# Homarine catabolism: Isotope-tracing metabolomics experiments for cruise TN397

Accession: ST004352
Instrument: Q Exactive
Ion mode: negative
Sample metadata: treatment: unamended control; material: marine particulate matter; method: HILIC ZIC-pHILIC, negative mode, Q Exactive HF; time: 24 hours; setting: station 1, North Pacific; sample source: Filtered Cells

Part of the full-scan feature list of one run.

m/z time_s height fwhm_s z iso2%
137.046 680 7.8e4 31 - -
167.057 680 6.1e4 36 - -
226.937 680 4.8e4 58 - -
117.018 681 9.4e4 19 - -
143.071 681 5.6e4 12 - -
184.007 682 2.3e5 206 - -
129.055 682 9.2e4 9 - -
88.039 682 7.5e4 12 - -
131.045 682 6.3e4 5 - -
173.045 683 2.8e5 9 - -
210.059 683 2.0e5 17 - -
61.036 683 1.2e5 30 - -
127.050 683 1.0e5 14 - -
138.019 683 8.6e4 55 - -
131.035 684 5.4e5 5 - -
136.051 684 5.1e5 13 - -
118.040 684 4.6e5 7 - -
122.035 684 4.3e5 5 - -
171.067 684 4.2e5 5 - -
157.051 684 3.5e5 10 - -
147.067 684 2.7e5 14 - -
175.062 684 2.7e5 10 - -
144.056 684 2.0e5 5 - -
96.056 684 2.0e5 10 - -
177.078 684 1.9e5 10 - -
146.071 684 1.8e5 9 - -
160.051 684 1.6e5 8 - -
89.013 684 1.6e5 4 - -
190.073 684 1.5e5 7 - -
161.046 684 1.5e5 5 - -
116.024 684 1.4e5 29 - -
146.035 684 1.3e5 8 - -
133.040 684 1.2e5 7 - -
100.039 684 1.1e5 35 - -
115.029 684 9.8e4 5 - -
158.046 684 9.7e4 6 - -
120.019 684 9.1e4 12 - -
184.062 684 9.0e4 7 - -
151.062 684 7.7e4 7 - -
228.089 684 6.0e4 7 - -
185.083 684 5.7e4 27 - -
143.035 684 5.4e4 21 - -
123.067 684 4.4e4 11 - -
219.051 686 7.3e4 7 - -
157.007 686 5.3e4 9 - -
126.030 686 4.7e4 5 - -
99.969 686 4.6e4 7 - -
115.039 687 1.9e5 27 - -
88.003 687 1.1e5 157 - -
228.070 687 7.3e4 23 - -
211.913 687 5.9e4 6 - -
94.963 688 4.5e4 4 - -
206.952 688 4.5e4 4 - -
84.019 688 1.5e5 17 - -
190.974 688 7.2e4 14 - -
61.115 689 2.6e5 40 - -
157.123 689 1.3e5 52 - -
172.976 689 6.1e4 15 - -
147.030 689 5.7e4 22 - -
76.003 691 1.4e5 23 - -
243.099 691 5.9e4 14 - -
171.138 691 5.7e4 17 - -
91.039 691 5.5e4 36 - -
93.000 691 4.9e4 12 - -
71.013 692 4.2e5 14 - -
61.221 692 4.3e4 11 - -
93.033 693 2.5e5 224 - -
76.987 694 2.9e5 6 - -
93.008 694 2.7e5 17 - -
184.062 694 1.1e5 15 - -
205.159 694 8.7e4 59 - -
135.030 694 7.2e4 17 - -
174.078 694 7.1e4 10 - -
146.054 694 6.9e4 19 - -
228.089 694 6.8e4 10 - -
176.082 694 6.1e4 13 - -
191.093 694 6.0e4 28 - -
135.970 694 5.5e4 12 - -
99.019 695 2.6e5 172 - -
318.096 695 8.4e4 10 - -
136.051 696 4.5e5 10 - -
214.080 696 9.1e4 11 - -
156.056 696 6.3e4 33 - -
183.067 696 6.2e4 20 - -
93.020 696 4.8e4 19 - -
139.050 697 1.1e5 20 - -
123.019 697 9.2e4 38 - -
171.006 697 7.9e4 10 - -
98.035 697 7.5e4 19 - -
151.062 697 5.7e4 8 - -
142.040 697 5.3e4 7 - -
94.931 698 9.9e4 7 - -
82.960 698 9.0e4 32 - -
104.034 698 8.4e4 10 - -
170.996 698 6.9e4 70 - -
150.937 698 6.2e4 26 - -
68.024 698 5.2e4 4 - -
173.957 699 3.8e5 19 - -
174.954 699 2.3e5 22 - -
95.028 699 8.6e4 4 - -
235.954 699 7.9e4 21 - -
158.072 699 4.8e4 40 - -
215.010 699 4.7e4 19 - -
232.925 699 3.8e5 14 - -
214.048 699 1.0e5 9 - -
287.912 699 6.7e4 14 - -
203.057 699 4.5e4 8 - -
78.918 700 1.8e5 11 - -
77.968 700 1.3e5 17 - -
152.970 700 1.2e5 28 - -
78.966 700 9.9e4 22 - -
94.040 700 8.0e4 11 - -
107.037 700 5.8e4 10 - -
212.928 700 4.6e4 10 - -
121.051 701 5.4e5 7 - -
122.035 701 3.8e5 20 - -
108.019 701 2.1e5 7 - -
135.067 701 1.1e5 5 - -
130.956 701 1.1e5 15 - -
187.062 701 1.1e5 20 - -
160.062 701 8.5e4 8 - -
61.005 701 7.8e4 6 - -
148.062 701 5.8e4 26 - -
178.062 701 4.4e4 6 - -
134.960 702 3.0e5 62 - -
96.984 702 1.9e5 33 - -
209.934 702 1.3e5 14 - -
179.057 702 7.2e4 11 - -
211.931 702 6.9e4 20 - -
441.126 702 4.8e4 9 - -
204.089 702 4.2e4 17 - -
286.912 703 2.8e5 13 - -
174.962 703 6.9e4 24 - -
310.902 704 2.1e5 13 - -
292.892 704 1.3e5 11 - -
155.946 704 1.2e5 17 - -
212.937 704 7.9e4 18 - -
156.943 704 7.5e4 22 - -
233.924 704 7.2e4 17 - -
136.957 704 6.4e4 24 - -
364.889 704 5.4e4 13 - -
91.039 704 5.3e4 17 - -
203.093 705 4.4e4 16 - -
194.906 706 1.9e5 29 - -
288.909 706 1.4e5 15 - -
94.996 706 5.5e4 15 - -
132.953 706 4.9e4 8 - -
346.056 707 8.9e4 26 - -
188.057 707 8.5e4 23 - -
94.931 708 9.5e4 12 - -
61.037 708 6.5e4 6 - -
228.070 708 5.0e4 7 - -
91.021 709 2.1e5 47 - -
100.985 709 1.3e5 163 - -
87.019 709 8.8e4 126 - -
129.091 710 1.1e5 69 - -
147.029 710 8.6e4 19 - -
211.037 710 4.8e4 8 - -
61.027 711 7.5e4 4 - -
174.067 711 5.2e4 13 - -
104.024 711 4.9e4 7 - -
151.062 711 4.6e4 5 - -
122.035 711 2.9e5 13 - -
237.124 711 1.0e5 82 - -
157.011 711 6.2e4 61 - -
210.078 711 4.4e4 14 - -
116.928 712 2.4e5 124 - -
94.004 713 4.9e4 8 - -
255.233 715 1.8e5 107 - -
168.027 715 7.2e4 16 - -
202.003 715 4.6e4 9 - -
171.138 717 4.2e4 13 - -
244.017 718 5.8e4 9 - -
102.055 719 5.2e5 10 - -
128.034 719 4.0e5 16 - -
186.025 719 2.0e5 14 - -
283.265 720 1.3e5 113 - -
116.034 720 6.0e4 18 - -
228.070 720 5.5e4 10 - -
226.018 720 4.6e4 9 - -
194.997 721 1.8e5 13 - -
181.014 721 1.7e5 16 - -
214.080 721 6.2e4 37 - -
107.037 722 7.1e4 11 - -
133.051 723 4.6e5 7 - -
82.029 723 4.5e5 85 - -
122.035 723 3.8e5 10 - -
95.024 723 3.0e5 37 - -
65.997 723 2.4e5 19 - -
138.066 723 2.2e5 41 - -
121.040 723 1.7e5 25 - -
67.029 723 1.6e5 30 - -
135.067 723 1.6e5 7 - -
198.078 723 1.4e5 6 - -
134.894 723 1.4e5 6 - -
161.046 723 1.3e5 9 - -
187.062 723 1.2e5 8 - -
135.055 723 1.1e5 5 - -
152.046 723 1.0e5 14 - -
200.094 723 1.0e5 12 - -
140.046 723 9.8e4 13 - -
151.050 723 6.7e4 15 - -
143.035 723 6.4e4 6 - -
178.062 723 6.4e4 38 - -
122.071 723 5.1e4 5 - -
215.009 723 4.9e4 18 - -
61.027 724 8.6e4 7 - -
80.011 724 5.0e4 95 - -
203.093 726 4.9e4 11 - -
342.113 727 1.1e5 9 - -
377.086 727 1.0e5 12 - -
204.089 728 5.2e4 8 - -
132.019 728 4.2e4 8 - -
317.055 729 3.4e5 14 - -
363.079 730 4.4e4 6 - -
76.987 731 2.0e5 4 - -
151.062 731 5.4e4 32 - -
142.040 732 5.2e4 6 - -
131.034 733 1.5e5 9 - -
143.071 734 4.2e4 25 - -
117.091 734 4.4e4 59 - -
61.002 735 2.4e5 4 - -
61.011 738 7.6e4 23 - -
225.089 738 5.1e4 9 - -
94.931 738 5.0e4 11 - -
162.078 739 7.9e4 36 - -
135.970 739 5.2e4 83 - -
172.010 740 6.1e4 11 - -
132.029 742 5.5e5 8 - -
88.039 742 9.4e4 13 - -
156.056 742 4.9e4 16 - -
61.004 743 1.0e5 20 - -
117.020 743 4.5e4 7 - -
136.051 744 5.0e5 40 - -
148.051 744 4.8e5 14 - -
122.035 744 4.2e5 14 - -
66.009 744 4.2e5 6 - -
163.062 744 4.0e5 33 - -
90.009 744 3.6e5 4 - -
107.043 744 3.3e5 45 - -
107.024 744 3.0e5 9 - -
159.067 744 3.0e5 15 - -
93.008 744 3.0e5 8 - -
147.067 744 2.6e5 9 - -
162.067 744 2.3e5 14 - -
98.024 744 2.0e5 78 - -
173.083 744 1.6e5 4 - -
134.894 744 1.4e5 4 - -
119.024 744 1.3e5 6 - -
108.039 744 1.1e5 4 - -
160.062 744 1.1e5 6 - -
164.046 744 1.1e5 5 - -
138.030 744 1.1e5 8 - -
110.043 744 9.7e4 16 - -
174.078 744 9.0e4 15 - -
184.062 744 8.6e4 32 - -
161.083 744 8.5e4 24 - -
201.078 744 7.8e4 9 - -
150.030 744 7.5e4 10 - -
179.057 744 7.4e4 8 - -
191.093 744 7.1e4 8 - -
174.067 744 6.9e4 9 - -
94.040 744 6.3e4 6 - -
225.089 744 6.1e4 6 - -
94.004 744 6.1e4 38 - -
164.082 744 5.6e4 26 - -
154.061 744 5.6e4 20 - -
115.003 744 5.5e4 21 - -
176.057 744 5.2e4 13 - -
146.035 745 1.0e5 14 - -
158.072 745 6.7e4 19 - -
185.083 745 6.5e4 21 - -
78.966 745 4.4e4 22 - -
228.089 747 4.9e4 12 - -
134.960 748 1.9e5 47 - -
150.937 748 4.5e4 31 - -
61.027 749 7.8e4 47 - -
429.125 750 9.9e4 10 - -
137.940 750 4.2e4 17 - -
61.037 751 7.6e4 7 - -
61.017 753 3.4e5 5 - -
92.024 754 5.8e5 10 1 -
120.056 754 3.9e5 18 - -
116.024 754 1.4e5 25 - -
200.094 754 6.6e4 45 - -
151.062 754 5.4e4 11 - -
193.073 754 5.2e4 29 - -
148.062 754 5.0e4 26 - -
203.093 754 4.5e4 6 - -
98.973 757 5.4e4 45 - -
239.106 757 4.2e4 21 - -
61.043 758 4.8e4 7 - -
214.081 759 9.4e4 23 - -
113.023 759 4.9e4 37 - -
169.051 760 4.3e4 22 - -
142.040 762 4.6e4 27 - -
61.017 762 4.3e5 6 - -
191.093 762 4.8e4 23 - -
103.039 762 4.2e4 14 - -
183.067 763 6.8e4 39 - -
129.018 764 6.0e4 21 - -
99.008 764 5.4e4 45 - -
122.035 765 3.5e5 18 - -
160.062 765 9.7e4 14 - -
151.051 765 6.5e4 18 - -
117.045 765 5.6e4 37 - -
178.062 765 5.4e4 52 - -
167.057 765 5.3e4 52 - -
61.009 765 5.2e4 28 - -
115.003 765 5.0e4 28 - -
205.073 765 4.9e4 30 - -
112.014 765 4.6e4 22 - -
196.063 765 4.3e4 13 - -
171.006 766 4.3e4 18 - -
147.029 767 3.1e5 20 - -
61.036 768 9.5e4 15 - -
61.037 768 6.9e4 6 - -
116.034 768 4.4e4 20 - -
82.040 770 5.7e5 12 - -
120.056 770 5.2e5 11 1 -
108.019 770 2.7e5 20 - -
76.987 770 2.5e5 6 - -
76.003 770 1.6e5 12 - -
98.035 770 1.0e5 7 - -
158.046 770 8.9e4 13 - -
104.024 770 8.6e4 29 - -
94.004 770 8.2e4 6 - -
137.046 770 5.9e4 18 - -
203.093 770 5.4e4 20 - -
79.029 770 5.2e4 41 - -
94.040 770 5.0e4 21 - -
61.002 771 2.9e5 9 - -
188.057 772 5.5e4 27 - -
174.067 772 5.4e4 62 - -
198.956 772 5.0e4 15 - -
61.017 775 5.8e5 8 - -
115.014 775 4.8e4 44 - -
215.010 775 4.2e4 58 - -
213.073 776 6.0e4 9 - -
323.029 776 4.7e4 11 - -
61.011 776 4.2e4 7 - -
145.013 778 1.7e5 9 - -
151.051 778 5.0e4 14 - -
76.987 780 2.7e5 4 - -
73.016 780 9.0e4 32 - -
341.109 781 1.8e5 10 - -
156.942 781 4.4e4 15 - -
157.011 782 4.2e4 8 - -
256.947 783 4.9e4 50 - -
61.043 783 4.8e4 23 - -
82.040 784 4.9e5 18 - -
177.040 784 3.0e5 12 - -
84.019 784 1.4e5 6 - -
159.029 784 1.0e5 11 - -
144.056 785 1.3e5 6 - -
140.965 785 1.2e5 145 - -
107.037 785 6.7e4 47 - -
225.089 785 5.0e4 33 - -
131.035 786 3.7e5 6 - -
61.005 786 7.3e4 6 - -
191.093 786 5.4e4 7 - -
185.083 787 4.8e4 23 - -
171.138 787 4.8e4 6 - -
134.981 788 1.6e5 67 - -
158.072 788 4.5e4 15 - -
148.062 788 4.3e4 12 - -
211.912 788 4.3e4 13 - -
61.027 789 8.6e4 21 - -
61.036 789 6.9e4 19 - -
157.011 789 4.7e4 5 - -
132.983 791 5.1e5 78 - -
82.040 794 5.5e5 10 - -
137.046 794 5.8e4 5 - -
150.030 794 5.7e4 24 - -
164.082 794 5.1e4 26 - -
91.021 796 2.1e5 149 - -
214.081 797 5.4e4 11 - -
113.023 798 5.5e4 16 - -
76.990 799 3.7e5 72 - -
191.093 799 4.7e4 17 - -
191.057 799 4.2e4 6 - -
122.035 800 2.4e5 5 - -
104.024 800 9.7e4 4 - -
61.037 800 6.6e4 12 - -
71.013 800 6.1e4 79 - -
166.022 800 5.1e4 9 - -
154.061 800 4.4e4 10 - -
200.094 800 4.4e4 5 - -
125.071 800 4.3e4 7 - -
257.939 801 6.6e4 10 - -
115.050 801 4.2e4 19 - -
89.023 802 1.3e5 39 - -
61.006 802 6.6e4 5 - -
165.019 803 4.9e5 10 - -
144.975 803 4.5e4 18 - -
61.001 805 3.6e5 7 - -
122.035 805 2.6e5 16 - -
143.035 805 5.0e4 18 - -
82.040 806 4.1e5 9 - -
61.027 806 7.7e4 9 - -
